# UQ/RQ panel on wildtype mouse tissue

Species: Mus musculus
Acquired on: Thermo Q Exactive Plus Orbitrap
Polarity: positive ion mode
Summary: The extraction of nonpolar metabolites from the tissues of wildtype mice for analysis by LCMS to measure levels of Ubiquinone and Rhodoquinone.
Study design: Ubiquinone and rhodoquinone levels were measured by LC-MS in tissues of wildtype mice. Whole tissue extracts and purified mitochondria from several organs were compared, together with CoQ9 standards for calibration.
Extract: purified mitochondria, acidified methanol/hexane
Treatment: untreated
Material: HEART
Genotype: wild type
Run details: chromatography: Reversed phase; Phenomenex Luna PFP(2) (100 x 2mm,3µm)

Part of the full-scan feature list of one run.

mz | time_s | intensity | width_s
862.811 | 30 | 8.7e4 | 1
730.284 | 30 | 8.6e4 | 1
907.354 | 30 | 6.5e4 | 1
958.887 | 30 | 4.8e4 | 1
995.358 | 30 | 4.8e4 | 1
756.751 | 30 | 4.1e4 | 0
998.400 | 30 | 7.3e4 | 1
823.785 | 30 | 5.6e4 | 1
906.324 | 30 | 3.7e4 | 1
855.827 | 31 | 6.9e4 | 2
920.334 | 31 | 6.6e4 | 2
808.807 | 31 | 5.7e4 | 1
878.852 | 31 | 5.4e4 | 1
648.760 | 31 | 3.9e4 | 1
774.338 | 31 | 3.2e4 | 1
758.787 | 31 | 2.7e4 | 1
961.390 | 31 | 6.2e4 | 1
944.899 | 31 | 5.6e4 | 1
794.272 | 31 | 4.0e4 | 1
998.677 | 31 | 8.4e4 | 2
888.855 | 31 | 7.4e4 | 1
893.866 | 31 | 6.8e4 | 1
898.844 | 31 | 5.6e4 | 1
625.717 | 31 | 5.3e4 | 1
989.398 | 31 | 5.0e4 | 1
786.284 | 31 | 6.8e4 | 1
988.074 | 31 | 5.5e4 | 1
637.339 | 31 | 4.5e4 | 2
997.692 | 31 | 3.6e4 | 1
741.767 | 31 | 3.4e4 | 1
786.296 | 31 | 8.6e4 | 2
847.829 | 31 | 8.5e4 | 1
764.220 | 31 | 7.4e4 | 1
732.326 | 31 | 7.3e4 | 1
622.220 | 31 | 5.0e4 | 1
970.415 | 31 | 4.9e4 | 0
777.217 | 31 | 4.3e4 | 1
664.701 | 31 | 4.2e4 | 1
766.230 | 31 | 4.0e4 | 1
676.719 | 31 | 3.3e4 | 1
996.665 | 31 | 6.7e4 | 1
761.268 | 31 | 5.0e4 | 1
860.313 | 31 | 4.4e4 | 1
609.736 | 31 | 3.8e4 | 1
620.432 | 31 | 2.6e4 | 2
993.345 | 31 | 7.9e4 | 1
842.666 | 31 | 3.8e4 | 1
659.247 | 31 | 3.0e4 | 1
748.759 | 31 | 2.6e4 | 1
672.522 | 31 | 2.0e4 | 1
857.829 | 31 | 5.4e4 | 2
858.299 | 31 | 5.3e4 | 1
972.679 | 31 | 3.5e4 | 2
865.307 | 31 | 3.3e4 | 1
604.538 | 31 | 3.3e4 | 2
793.568 | 31 | 3.0e4 | 1
611.191 | 31 | 2.9e4 | 1
757.261 | 32 | 8.3e4 | 1
941.359 | 32 | 4.2e4 | 1
606.190 | 32 | 4.1e4 | 1
844.825 | 32 | 3.7e4 | 1
600.198 | 32 | 3.5e4 | 1
843.666 | 32 | 2.5e4 | 1
695.167 | 32 | 5.0e4 | 1
774.599 | 32 | 3.5e4 | 2
766.552 | 32 | 3.3e4 | 1
625.515 | 32 | 3.0e4 | 1
606.555 | 32 | 2.5e4 | 2
927.329 | 32 | 2.4e4 | 1
840.570 | 32 | 8.2e4 | 2
606.736 | 32 | 7.9e4 | 1
838.555 | 32 | 4.0e4 | 1
633.188 | 32 | 3.8e4 | 1
874.728 | 32 | 3.1e4 | 1
828.303 | 32 | 2.6e4 | 1
823.144 | 32 | 2.6e4 | 1
800.619 | 32 | 2.5e4 | 1
678.208 | 32 | 2.3e4 | 1
749.257 | 32 | 1.9e4 | 1
630.552 | 32 | 1.9e4 | 1
678.474 | 32 | 1.7e4 | 1
702.268 | 32 | 8.9e4 | 1
666.250 | 32 | 7.1e4 | 1
834.602 | 32 | 6.0e4 | 2
926.752 | 32 | 5.7e4 | 1
814.678 | 32 | 5.2e4 | 2
772.586 | 32 | 4.1e4 | 2
915.305 | 32 | 2.6e4 | 1
768.564 | 32 | 2.5e4 | 1
846.614 | 32 | 1.8e4 | 1
710.285 | 32 | 7.2e4 | 1
724.304 | 32 | 6.5e4 | 1
638.241 | 32 | 4.0e4 | 1
657.247 | 32 | 3.6e4 | 1
809.588 | 32 | 3.4e4 | 2
675.117 | 32 | 2.8e4 | 1
764.331 | 32 | 2.2e4 | 1
932.354 | 32 | 6.5e4 | 1
962.593 | 32 | 5.4e4 | 1
968.368 | 32 | 2.3e4 | 1
774.183 | 32 | 6.9e4 | 1
868.330 | 32 | 6.5e4 | 1
945.356 | 32 | 6.2e4 | 1
781.249 | 32 | 5.7e4 | 1
944.372 | 32 | 4.8e4 | 1
850.225 | 32 | 4.7e4 | 1
950.352 | 32 | 4.0e4 | 2
658.256 | 32 | 2.7e4 | 1
637.130 | 32 | 2.1e4 | 2
636.256 | 32 | 1.9e4 | 1
608.036 | 32 | 1.8e4 | 1
608.445 | 32 | 1.7e4 | 1
659.143 | 32 | 1.7e4 | 1
784.304 | 33 | 5.5e4 | 1
729.312 | 33 | 5.4e4 | 1
803.219 | 33 | 5.2e4 | 1
621.171 | 33 | 4.9e4 | 1
891.370 | 33 | 4.3e4 | 1
664.206 | 33 | 4.0e4 | 1
611.127 | 33 | 3.9e4 | 2
797.209 | 33 | 3.9e4 | 1
600.247 | 33 | 3.6e4 | 3
625.291 | 33 | 3.3e4 | 1
682.166 | 33 | 2.8e4 | 1
670.231 | 33 | 2.8e4 | 1
890.310 | 33 | 2.8e4 | 1
863.305 | 33 | 2.7e4 | 1
780.557 | 33 | 2.6e4 | 1
966.353 | 33 | 2.4e4 | 1
806.305 | 33 | 2.1e4 | 1
832.252 | 33 | 2.0e4 | 1
716.150 | 33 | 2.0e4 | 1
745.208 | 33 | 1.8e4 | 1
862.228 | 33 | 1.8e4 | 1
634.110 | 33 | 6.3e4 | 1
783.315 | 33 | 5.5e4 | 1
650.204 | 33 | 5.5e4 | 1
688.176 | 33 | 5.4e4 | 1
618.134 | 33 | 5.1e4 | 1
689.205 | 33 | 4.6e4 | 2
804.308 | 33 | 3.5e4 | 1
787.238 | 33 | 3.2e4 | 1
679.123 | 33 | 2.3e4 | 1
744.228 | 33 | 1.7e4 | 1
909.541 | 33 | 6.2e4 | 8
624.155 | 33 | 3.4e4 | 1
683.135 | 33 | 3.2e4 | 2
677.114 | 33 | 2.7e4 | 2
692.195 | 33 | 2.3e4 | 1
613.217 | 33 | 2.1e4 | 1
607.185 | 33 | 1.8e4 | 2
639.173 | 33 | 3.3e4 | 2
764.149 | 33 | 2.0e4 | 1
765.177 | 33 | 3.4e4 | 1
767.164 | 33 | 2.1e4 | 1
661.147 | 33 | 1.9e4 | 1
627.165 | 33 | 4.6e4 | 2
715.066 | 34 | 2.3e4 | 1
711.066 | 34 | 1.9e4 | 1
713.067 | 34 | 2.5e4 | 1
685.308 | 34 | 3.7e4 | 2
632.279 | 34 | 3.2e4 | 3
760.332 | 34 | 3.0e4 | 1
730.398 | 37 | 1.7e4 | 1
730.391 | 37 | 1.8e4 | 2
807.523 | 37 | 1.9e4 | 2
829.530 | 37 | 1.8e4 | 2
838.537 | 38 | 5.2e4 | 7
814.536 | 38 | 4.9e4 | 4
651.297 | 38 | 1.7e4 | 4
786.013 | 38 | 2.0e4 | 2
684.200 | 38 | 4.3e4 | 3
880.599 | 38 | 2.8e4 | 5
846.622 | 38 | 2.5e4 | 3
907.613 | 38 | 2.1e4 | 4
763.496 | 38 | 1.9e4 | 2
656.220 | 38 | 2.3e4 | 4
741.479 | 38 | 2.9e4 | 2
789.550 | 39 | 5.5e4 | 5
719.464 | 39 | 2.3e4 | 2
678.476 | 39 | 2.0e4 | 3
613.204 | 39 | 2.2e4 | 4
835.614 | 39 | 2.1e4 | 4
688.346 | 39 | 5.2e4 | 2
664.345 | 39 | 3.9e4 | 2
768.559 | 39 | 2.8e4 | 6
783.405 | 39 | 3.6e4 | 1
634.453 | 39 | 1.9e4 | 4
726.288 | 39 | 1.9e4 | 3
697.452 | 39 | 2.8e4 | 3
675.439 | 39 | 2.5e4 | 2
741.980 | 39 | 2.0e4 | 3
621.352 | 39 | 1.7e4 | 2
704.308 | 39 | 1.7e4 | 3
653.426 | 40 | 1.9e4 | 3
610.177 | 40 | 2.4e4 | 5
616.464 | 40 | 2.2e4 | 3
692.295 | 40 | 1.7e4 | 1
933.625 | 41 | 2.9e4 | 3
693.298 | 41 | 2.7e4 | 1
623.227 | 41 | 2.4e4 | 2
959.634 | 41 | 1.8e4 | 2
616.347 | 41 | 5.8e4 | 2
984.640 | 41 | 3.8e4 | 3
870.595 | 41 | 3.4e4 | 4
980.607 | 41 | 2.1e4 | 4
961.649 | 41 | 1.9e4 | 3
986.652 | 41 | 2.4e4 | 3
911.642 | 41 | 8.8e4 | 3
957.623 | 41 | 3.8e4 | 3
927.758 | 41 | 2.3e4 | 6
800.627 | 42 | 2.4e4 | 6
637.322 | 42 | 1.7e4 | 2
737.261 | 42 | 8.0e4 | 2
691.333 | 42 | 6.6e4 | 2
669.333 | 42 | 4.4e4 | 2
926.757 | 42 | 3.7e4 | 9
618.190 | 42 | 2.4e4 | 2
704.290 | 42 | 2.4e4 | 2
874.742 | 42 | 2.0e4 | 8
705.287 | 42 | 1.8e4 | 2
822.358 | 42 | 1.8e4 | 2
693.307 | 42 | 6.5e4 | 2
759.222 | 42 | 4.8e4 | 212
764.396 | 42 | 4.5e4 | 2
792.399 | 42 | 3.2e4 | 2
761.220 | 42 | 3.2e4 | 2
743.273 | 42 | 2.6e4 | 2
717.332 | 42 | 2.2e4 | 1
796.569 | 42 | 1.8e4 | 3
753.298 | 42 | 1.7e4 | 2
783.573 | 42 | 7.5e4 | 7
661.313 | 42 | 2.0e4 | 2
807.572 | 42 | 2.0e4 | 5
616.186 | 42 | 7.6e4 | 2
809.587 | 42 | 6.2e4 | 6
832.587 | 42 | 5.1e4 | 4
686.200 | 42 | 4.9e4 | 204
610.248 | 42 | 2.8e4 | 2
713.317 | 42 | 2.7e4 | 2
781.557 | 42 | 2.7e4 | 4
715.286 | 42 | 2.1e4 | 1
835.628 | 42 | 2.0e4 | 2
638.246 | 42 | 4.6e4 | 2
648.206 | 42 | 3.7e4 | 2
772.595 | 42 | 3.5e4 | 8
639.177 | 42 | 1.9e4 | 2
608.216 | 42 | 1.8e4 | 1
748.630 | 42 | 1.7e4 | 2
834.614 | 43 | 5.2e4 | 6
756.554 | 43 | 3.1e4 | 4
621.213 | 43 | 2.4e4 | 3
780.554 | 43 | 5.9e4 | 4
858.517 | 43 | 4.1e4 | 5
806.569 | 43 | 3.7e4 | 6
640.169 | 43 | 3.0e4 | 3
622.204 | 43 | 2.9e4 | 2
608.222 | 43 | 2.3e4 | 2
618.243 | 43 | 2.2e4 | 1
632.226 | 43 | 4.6e4 | 2
931.524 | 43 | 4.2e4 | 3
604.214 | 43 | 2.4e4 | 4
842.663 | 43 | 2.2e4 | 14
687.200 | 43 | 2.0e4 | 205
644.191 | 43 | 3.7e4 | 2
833.440 | 43 | 1.7e4 | 4
932.528 | 43 | 2.1e4 | 3
862.544 | 43 | 1.9e4 | 9
885.551 | 43 | 3.1e4 | 9
796.526 | 43 | 2.3e4 | 4
911.550 | 44 | 4.9e4 | 9
814.556 | 44 | 4.6e4 | 5
838.552 | 44 | 3.9e4 | 3
602.204 | 44 | 3.0e4 | 3
646.194 | 44 | 2.2e4 | 3
862.551 | 44 | 2.0e4 | 1
799.539 | 44 | 1.9e4 | 4
824.552 | 44 | 3.5e4 | 4
947.501 | 44 | 2.4e4 | 3
618.198 | 44 | 1.9e4 | 4
928.573 | 45 | 1.9e4 | 6
882.601 | 45 | 1.8e4 | 3
848.559 | 45 | 1.9e4 | 3
828.510 | 45 | 3.0e4 | 3
798.535 | 45 | 2.8e4 | 4
642.178 | 45 | 2.0e4 | 3
890.591 | 45 | 1.7e4 | 2
903.576 | 45 | 1.9e4 | 2
860.520 | 45 | 1.8e4 | 5
854.582 | 45 | 1.9e4 | 9
606.296 | 46 | 4.3e4 | 2
610.176 | 47 | 2.5e4 | 8
903.591 | 47 | 1.7e4 | 2
708.501 | 47 | 2.5e4 | 9
890.584 | 47 | 2.2e4 | 6
800.626 | 48 | 1.9e4 | 7
882.620 | 48 | 1.8e4 | 6
903.585 | 48 | 1.7e4 | 2
652.294 | 48 | 2.7e4 | 4
644.378 | 48 | 6.6e4 | 3
612.306 | 48 | 2.3e4 | 5
658.233 | 49 | 3.3e4 | 4
610.312 | 49 | 1.9e4 | 4
835.621 | 49 | 1.9e4 | 6
774.606 | 49 | 3.0e4 | 18
928.617 | 49 | 1.8e4 | 1
776.555 | 50 | 1.8e4 | 3
860.512 | 50 | 2.2e4 | 20
884.603 | 50 | 2.4e4 | 1
835.616 | 50 | 1.8e4 | 1
844.604 | 51 | 2.1e4 | 7
616.464 | 51 | 1.8e4 | 3
835.623 | 51 | 1.7e4 | 2
863.562 | 51 | 2.5e4 | 16
842.554 | 51 | 2.0e4 | 3
876.552 | 52 | 2.6e4 | 36
832.597 | 52 | 2.1e4 | 3
610.185 | 52 | 2.2e4 | 1
796.547 | 53 | 8.7e4 | 2
797.562 | 53 | 4.0e4 | 1
601.527 | 53 | 2.0e4 | 6
881.615 | 53 | 1.7e4 | 2
882.621 | 54 | 1.9e4 | 7
890.588 | 54 | 2.6e4 | 10
835.612 | 54 | 1.9e4 | 2
814.536 | 54 | 6.7e4 | 112
815.559 | 54 | 3.1e4 | 198
903.587 | 54 | 2.0e4 | 11
847.624 | 55 | 1.7e4 | 14
710.496 | 56 | 1.8e4 | 2
813.548 | 56 | 7.2e4 | 192
854.581 | 56 | 1.9e4 | 19
800.626 | 57 | 2.1e4 | 9
860.523 | 58 | 2.0e4 | 1
789.549 | 58 | 8.6e4 | 113
655.567 | 58 | 1.9e4 | 19
732.549 | 58 | 2.6e4 | 5
767.557 | 59 | 2.4e4 | 35
886.547 | 59 | 2.0e4 | 20
839.542 | 59 | 2.5e4 | 15
844.605 | 59 | 2.0e4 | 10
847.625 | 59 | 1.7e4 | 6
776.561 | 60 | 1.9e4 | 10
832.594 | 60 | 2.3e4 | 10
882.618 | 60 | 2.1e4 | 7
688.520 | 60 | 4.6e4 | 3
835.621 | 60 | 1.9e4 | 6
601.523 | 60 | 1.8e4 | 2
931.515 | 60 | 1.8e4 | 6
722.504 | 61 | 2.4e4 | 8
626.523 | 61 | 2.0e4 | 58
835.626 | 61 | 1.9e4 | 1
752.530 | 61 | 1.7e4 | 5
644.496 | 62 | 8.3e4 | 3
864.555 | 62 | 1.9e4 | 9
927.757 | 62 | 1.9e4 | 18
835.617 | 62 | 1.9e4 | 2
861.532 | 62 | 1.7e4 | 40
874.742 | 63 | 1.8e4 | 3
749.519 | 63 | 1.7e4 | 2
881.612 | 63 | 1.9e4 | 6
832.599 | 63 | 1.9e4 | 2
601.462 | 63 | 3.9e4 | 1
832.589 | 63 | 2.2e4 | 2
600.467 | 63 | 9.1e4 | 2
842.555 | 63 | 1.7e4 | 1
678.479 | 64 | 2.9e4 | 7
835.627 | 64 | 1.7e4 | 1
775.602 | 65 | 1.9e4 | 20
832.589 | 65 | 2.1e4 | 3
835.612 | 65 | 1.8e4 | 1
746.574 | 66 | 4.4e4 | 27
885.550 | 66 | 3.1e4 | 91
794.569 | 66 | 2.0e4 | 29
903.583 | 66 | 1.8e4 | 1
903.593 | 66 | 1.8e4 | 2
747.577 | 67 | 1.7e4 | 16
702.537 | 68 | 5.2e4 | 3
860.512 | 69 | 2.0e4 | 5
874.723 | 70 | 1.7e4 | 4
876.556 | 70 | 2.0e4 | 1
800.632 | 70 | 1.8e4 | 3
744.562 | 71 | 2.3e4 | 46
601.528 | 71 | 1.8e4 | 3
865.581 | 71 | 1.6e4 | 7
801.670 | 71 | 1.7e4 | 2
864.568 | 72 | 1.7e4 | 1
835.620 | 72 | 1.9e4 | 7
926.523 | 72 | 2.5e4 | 17
722.504 | 73 | 1.9e4 | 37
749.534 | 73 | 1.9e4 | 3
761.217 | 73 | 1.9e4 | 32
752.528 | 73 | 1.7e4 | 12
903.574 | 73 | 1.7e4 | 2
874.747 | 73 | 1.7e4 | 1
903.588 | 75 | 1.7e4 | 7
847.625 | 75 | 1.9e4 | 14
886.546 | 75 | 2.0e4 | 15
835.622 | 76 | 2.0e4 | 5
832.593 | 76 | 2.3e4 | 15
